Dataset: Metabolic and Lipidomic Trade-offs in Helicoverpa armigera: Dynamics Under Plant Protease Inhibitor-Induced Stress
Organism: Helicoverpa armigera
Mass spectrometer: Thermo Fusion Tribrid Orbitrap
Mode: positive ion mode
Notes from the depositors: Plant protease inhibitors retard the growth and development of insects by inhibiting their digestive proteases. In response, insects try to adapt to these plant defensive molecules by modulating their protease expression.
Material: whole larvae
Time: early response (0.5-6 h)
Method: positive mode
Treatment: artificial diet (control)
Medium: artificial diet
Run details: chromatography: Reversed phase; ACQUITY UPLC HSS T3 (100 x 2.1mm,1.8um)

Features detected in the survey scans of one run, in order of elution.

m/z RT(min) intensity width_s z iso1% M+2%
858.6959 15.69 6.9e4 22 - - -
239.7183 15.69 5.9e4 11 - - -
233.4686 15.69 4.3e4 11 - - -
607.5668 15.69 4.1e4 11 - - -
408.3686 15.69 3.8e4 127 - - -
927.7797 15.72 1.6e5 20 1 54 24
979.7881 15.72 1.2e5 9 1 75 -
1031.8233 15.72 9.9e4 15 1 70 -
1070.9450 15.72 6.8e4 13 1 100 -
958.8062 15.72 6.1e4 11 - - -
924.4719 15.72 5.3e4 11 - - -
239.9692 15.72 4.2e4 9 - - -
1057.8387 15.75 8.6e4 7 - - -
1016.8702 15.75 6.8e4 15 - - -
1096.9618 15.75 6.2e4 11 1 77 -
1115.0317 15.75 5.9e4 9 - - -
276.1957 15.75 5.1e4 28 - - -
735.7596 15.75 4.8e4 9 - - -
1012.9145 15.78 4.5e5 13 1 27 -
914.8539 15.78 4.1e5 19 - - -
953.7951 15.78 2.0e5 19 1 77 -
832.8125 15.78 1.8e5 17 1 71 -
1006.9372 15.78 1.1e5 13 1 62 -
1032.9543 15.78 1.0e5 15 1 72 -
820.7402 15.78 5.7e4 44 - - -
1059.9724 15.78 4.8e4 9 - - -
996.7821 15.78 4.8e4 11 - - -
311.1854 15.81 8.6e4 141 - - -
843.6677 15.81 4.7e4 48 - - -
925.8209 15.84 6.2e5 13 1 67 -
895.8530 15.84 3.5e5 13 1 34 -
979.8127 15.84 1.1e5 17 1 53 -
1015.8680 15.84 9.1e4 15 - - -
371.3157 15.84 5.1e4 127 - - -
491.4290 15.84 5.0e4 26 - - -
951.8360 15.87 9.9e5 11 1 67 25
338.3418 15.87 5.7e5 154 - - -
438.3791 15.87 1.1e5 150 - - -
858.8284 15.87 9.8e4 13 1 61 -
1025.9262 15.87 6.3e4 19 - - -
893.7946 15.87 5.3e4 15 - - -
377.3262 15.87 4.8e4 22 - - -
354.2355 15.87 4.1e4 11 - - -
1003.8671 15.91 1.7e5 10 1 73 -
1157.0402 15.91 1.3e5 15 1 74 -
967.8112 15.91 1.1e5 15 1 69 -
1183.0570 15.91 1.1e5 19 1 98 -
1131.0252 15.91 8.6e4 19 1 105 -
993.8263 15.91 6.5e4 10 - - -
1005.8275 15.91 5.6e4 11 1 75 -
394.3529 15.91 5.4e4 132 - - -
1161.9979 15.91 4.5e4 13 - - -
895.8102 15.91 4.3e4 22 - - -
817.6520 15.91 4.2e4 39 - - -
916.8700 15.94 2.5e5 17 1 63 -
890.8544 15.94 2.0e5 15 1 71 -
864.8393 15.94 7.8e4 13 - - -
921.8253 15.94 5.7e4 15 - - -
233.7184 15.97 3.8e4 9 - - -
986.9716 16.00 1.1e5 7 1 54 -
1060.8579 16.00 6.1e4 11 - - -
910.8722 16.03 3.8e5 15 1 20 -
981.8262 16.03 3.1e5 18 1 81 -
1015.9334 16.03 2.8e5 15 1 28 -
1007.8440 16.03 2.2e5 17 1 72 -
955.8115 16.03 1.6e5 17 1 69 -
934.9366 16.03 1.2e5 13 - - -
1039.9440 16.03 1.2e5 19 1 50 -
1038.9443 16.03 1.1e5 18 - - -
1033.8373 16.03 8.8e4 13 1 49 -
1098.9747 16.03 7.8e4 11 - - -
1024.9279 16.03 7.0e4 15 - - -
548.5043 16.03 6.4e4 107 - - -
600.4688 16.03 5.7e4 66 - - -
800.6538 16.03 5.5e4 33 - - -
240.2222 16.03 5.3e4 13 - - -
1024.8147 16.03 4.6e4 9 - - -
344.2795 16.03 4.1e4 24 - - -
246.7261 16.03 3.8e4 9 - - -
1017.8828 16.06 3.2e5 20 1 79 -
1124.9930 16.06 4.3e4 9 1 95 -
984.8382 16.06 4.1e4 11 - - -
701.6315 16.09 4.9e4 66 - - -
860.8440 16.12 1.8e5 15 1 64 -
665.4611 16.12 7.0e4 126 - - -
1185.0726 16.12 6.2e4 17 1 74 67
1099.9798 16.12 6.2e4 17 - - -
834.7556 16.12 3.9e4 31 - - -
953.8520 16.15 9.4e5 15 1 61 22
979.8672 16.15 9.1e5 15 1 63 24
923.8844 16.15 4.2e5 15 1 41 9
927.8371 16.15 1.2e5 13 - - -
496.4211 16.15 6.1e4 135 - - -
1005.8832 16.18 3.0e5 15 1 76 -
1026.9438 16.18 2.5e5 17 1 82 -
353.2323 16.18 9.8e4 141 - - -
969.8267 16.18 8.9e4 13 - - -
995.8436 16.18 7.6e4 13 1 55 -
1032.9022 16.18 4.2e4 9 - - -
428.3849 16.21 1.4e5 121 - - -
877.7265 16.21 1.3e5 107 - - -
538.5393 16.21 6.9e4 99 - - -
1031.8986 16.21 4.0e4 17 - - -
1160.0616 16.21 3.8e4 13 - - -
1127.0632 16.21 3.8e4 11 - - -
918.8854 16.24 7.2e4 20 1 69 -
901.7266 16.24 5.9e4 82 - - -
1061.8697 16.27 3.9e4 11 - - -
1009.8575 16.30 2.0e5 17 1 65 -
336.3262 16.30 3.7e4 106 - - -
1019.8988 16.33 4.4e5 17 1 70 -
983.8420 16.33 2.3e5 15 1 59 22
938.9038 16.33 2.1e5 13 1 28 -
942.8557 16.33 1.3e5 15 1 43 -
962.9701 16.33 6.6e4 9 - - -
385.3508 16.33 5.6e4 123 - - -
1066.9758 16.33 4.2e4 13 - - -
1040.9595 16.36 5.9e5 15 1 69 -
681.4844 16.36 2.2e5 146 - - -
1045.9149 16.36 1.4e5 13 1 66 -
1067.9759 16.40 4.8e4 17 - - -
1028.9597 16.46 3.2e5 17 1 68 -
664.4578 16.46 2.7e5 158 - - -
888.8758 16.46 1.1e5 13 1 70 -
1002.9436 16.49 9.3e5 15 1 79 -
981.8835 16.49 4.3e5 15 1 67 22
1007.8990 16.49 3.0e5 13 1 69 -
391.2844 16.49 1.5e5 130 1 27 -
904.7459 16.49 8.0e4 110 - - -
1033.9145 16.49 6.6e4 17 1 93 -
674.7748 16.49 4.6e4 97 - - -
952.9188 16.49 4.2e4 17 - - -
1054.9753 16.52 1.6e5 15 1 72 -
1059.9307 16.52 4.3e4 17 1 73 -
538.7997 16.52 3.9e4 97 - - -
1051.0014 16.55 5.7e4 9 1 70 -
927.8139 16.55 4.2e4 51 - - -
872.7116 16.58 6.3e5 51 1 58 19
565.5672 16.58 2.4e5 112 1 35 -
903.7421 16.58 1.2e5 90 - - -
878.7313 16.58 1.0e5 93 - - -
447.3471 16.58 4.4e4 125 - - -
680.4809 16.61 4.4e5 153 - - -
384.3473 16.61 2.0e5 158 - - -
1195.1261 16.61 6.0e4 11 1 85 -
995.8985 16.64 5.1e5 13 1 70 27
880.7462 16.64 1.6e5 108 - - -
1011.8739 16.64 6.6e4 20 1 67 -
853.7271 16.64 5.6e4 99 - - -
1021.9144 16.67 3.6e5 17 1 71 -
1047.9303 16.67 1.6e5 17 1 76 -
1042.9750 16.70 5.4e5 17 1 82 -
478.8439 16.70 9.9e4 99 - - -
412.8534 16.70 9.0e4 97 - - -
254.1726 16.70 4.5e4 104 - - -
342.8688 16.70 4.0e4 104 - - -
606.7872 16.70 3.9e4 88 - - -
1068.9911 16.73 1.8e5 15 1 84 -
1073.9461 16.73 5.5e4 15 1 63 -
604.7904 16.73 4.2e4 104 - - -
437.8754 16.76 4.0e4 97 - - -
705.5836 16.79 3.9e4 92 - - -
890.8909 16.82 4.4e5 13 1 61 20
1004.9592 16.82 3.4e5 15 1 70 26
406.3293 16.82 3.3e5 101 - - -
1030.9750 16.82 2.5e5 17 1 72 -
1083.0062 16.82 2.1e5 13 1 73 -
537.5358 16.82 1.8e5 116 - - -
1056.9906 16.82 1.7e5 18 1 74 -
1009.9147 16.82 1.1e5 15 1 74 27
1087.9619 16.82 6.8e4 13 1 84 -
1035.9303 16.85 7.3e4 17 1 63 29
1061.9459 16.85 5.3e4 18 1 83 -
1012.7162 16.85 3.8e4 92 - - -
1101.9775 16.88 5.0e4 26 1 85 -
742.7626 16.88 4.5e4 88 - - -
594.6021 16.88 4.0e4 97 - - -
1097.0222 16.92 1.6e5 26 1 88 -
846.6962 16.92 5.2e4 49 - - -
808.7546 16.92 4.3e4 90 - - -
740.7655 16.95 4.9e4 75 - - -
876.7418 16.95 4.4e4 88 - - -
777.8136 16.95 3.8e4 101 - - -
407.3325 16.98 8.9e4 93 - - -
810.7510 16.98 4.9e4 99 - - -
546.8315 17.01 1.1e5 104 - - -
573.8506 17.01 3.8e4 99 - - -
1018.9747 17.04 5.5e5 16 1 65 24
1023.9303 17.04 1.5e5 13 1 75 26
1044.9906 17.07 3.0e5 16 1 78 36
1071.0064 17.07 1.9e5 16 1 75 -
1049.9459 17.07 1.1e5 15 1 78 -
1075.9620 17.07 5.5e4 13 1 74 -
898.7277 17.10 1.1e5 53 1 58 -
480.8409 17.13 6.7e4 93 - - -
1085.0218 17.16 2.1e5 15 1 79 32
410.8564 17.16 1.2e5 99 - - -
548.8285 17.16 8.5e4 97 - - -
593.5986 17.16 8.0e4 125 - - -
354.8947 17.16 6.6e4 93 - - -
1059.0062 17.19 3.0e5 16 1 70 26
413.2664 17.19 1.4e5 88 - - -
616.8159 17.19 8.3e4 101 - - -
684.8035 17.19 8.2e4 99 - - -
1089.9771 17.19 7.6e4 15 1 70 -
433.2563 17.19 4.3e4 84 - - -
469.3292 17.19 3.9e4 80 - - -
944.7282 17.19 3.9e4 81 - - -
1111.0377 17.22 2.6e5 15 1 81 31
1032.9905 17.22 1.1e5 18 1 63 23
1063.9615 17.22 8.9e4 15 1 73 35
1115.9929 17.22 6.5e4 13 1 64 -
1103.9923 17.22 4.7e4 27 1 100 -
1099.0373 17.25 1.7e5 20 1 76 30
423.7770 17.25 4.5e4 127 - - -
820.7788 17.28 7.5e4 86 - - -
672.7780 17.28 5.2e4 93 - - -
1073.0217 17.31 1.2e5 26 1 77 31
682.8067 17.31 1.2e5 106 1 18 -
1125.0538 17.31 8.1e4 15 1 79 35
414.2698 17.31 4.3e4 84 - - -
707.4920 17.34 1.5e5 82 1 46 -
614.8191 17.34 1.2e5 99 - - -
1077.9771 17.37 4.0e4 24 - - -
685.4365 17.43 1.3e5 84 1 56 -
1048.0101 17.43 6.4e4 15 1 37 -
587.5493 17.46 7.1e4 68 1 40 -
485.2901 17.46 4.8e4 79 - - -
750.7943 17.49 1.2e5 97 - - -
709.8258 17.49 3.8e4 101 - - -
886.7687 17.52 9.4e4 86 1 30 69
752.7913 17.55 7.8e4 86 - - -
818.7819 17.58 1.2e5 84 - - -
954.7570 17.58 8.8e4 80 1 32 68
1090.7318 17.58 6.7e4 75 - - -
1092.7293 17.58 5.6e4 57 - - -
1024.7415 17.58 5.6e4 75 - - -
643.4069 17.62 9.3e4 16 - - -
1022.7446 17.62 7.8e4 71 - - -
533.8428 17.65 9.7e4 33 - - -
599.8822 17.65 8.2e4 26 - - -
559.5179 17.65 6.3e4 66 - - -
1158.7195 17.65 5.8e4 49 - - -
1114.0565 17.65 4.1e4 15 - - -
621.3937 17.68 1.1e5 18 1 24 -
665.4203 17.68 5.0e4 20 2 74 -
794.8174 17.71 6.6e4 35 - - -
726.8296 17.71 5.5e4 31 - - -
643.9086 17.74 6.1e4 16 - - -
